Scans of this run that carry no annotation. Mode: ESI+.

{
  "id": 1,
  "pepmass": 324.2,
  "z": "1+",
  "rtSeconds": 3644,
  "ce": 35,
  "ions": [[268.1, 999]]
}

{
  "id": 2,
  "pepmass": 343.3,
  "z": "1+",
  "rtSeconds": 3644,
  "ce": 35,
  "ions": [[325.2, 999]]
}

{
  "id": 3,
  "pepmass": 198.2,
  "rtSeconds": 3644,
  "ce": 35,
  "ions": [[66.8, 232], [68.9, 414], [78.8, 193], [80.9, 454], [82.9, 999], [85.9, 159], [92.9, 388], [95.0, 443], [97.0, 937], [99.9, 275], [106.9, 434], [111.0, 386], [114.0, 271], [121.0, 527], [125.0, 201], [128.1, 195], [156.1, 151], [180.2, 268]]
}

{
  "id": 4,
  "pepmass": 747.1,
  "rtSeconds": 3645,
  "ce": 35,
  "ions": [[305.2, 207], [373.0, 303], [376.1, 705], [415.4, 515], [442.3, 276], [493.0, 772], [510.6, 629], [585.0, 251], [591.5, 881], [606.4, 296], [672.8, 270], [685.2, 390], [687.5, 503], [690.4, 533], [700.5, 999], [708.5, 233], [711.3, 320], [729.7, 744]]
}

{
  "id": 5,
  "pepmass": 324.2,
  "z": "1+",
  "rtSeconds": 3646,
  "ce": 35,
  "ions": [[268.1, 999]]
}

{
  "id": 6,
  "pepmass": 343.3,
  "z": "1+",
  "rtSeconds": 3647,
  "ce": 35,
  "ions": [[325.2, 999]]
}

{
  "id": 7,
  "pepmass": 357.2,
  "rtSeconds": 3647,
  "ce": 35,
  "ions": [[315.9, 64], [321.3, 67], [339.2, 999]]
}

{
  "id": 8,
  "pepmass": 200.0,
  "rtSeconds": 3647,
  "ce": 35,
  "ions": [[97.9, 42], [158.8, 999], [182.0, 104], [183.2, 71]]
}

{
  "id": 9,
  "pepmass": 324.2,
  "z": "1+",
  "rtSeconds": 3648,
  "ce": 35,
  "ions": [[268.1, 999]]
}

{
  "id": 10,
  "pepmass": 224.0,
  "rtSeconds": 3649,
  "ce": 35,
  "ions": [[182.9, 999], [200.8, 76], [206.0, 43], [207.0, 86], [208.0, 110]]
}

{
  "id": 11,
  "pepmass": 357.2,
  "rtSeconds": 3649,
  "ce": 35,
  "ions": [[316.0, 85], [321.3, 100], [339.2, 999]]
}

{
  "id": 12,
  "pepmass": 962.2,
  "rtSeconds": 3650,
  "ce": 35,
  "ions": [[713.3, 425], [774.9, 301], [820.1, 168], [879.7, 794], [896.5, 382], [907.9, 644], [910.8, 765], [915.9, 279], [917.7, 227], [925.7, 183], [934.6, 999]]
}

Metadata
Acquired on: LTQ-FT (Thermo Fisher Scientific)
Run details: blank injection
Project: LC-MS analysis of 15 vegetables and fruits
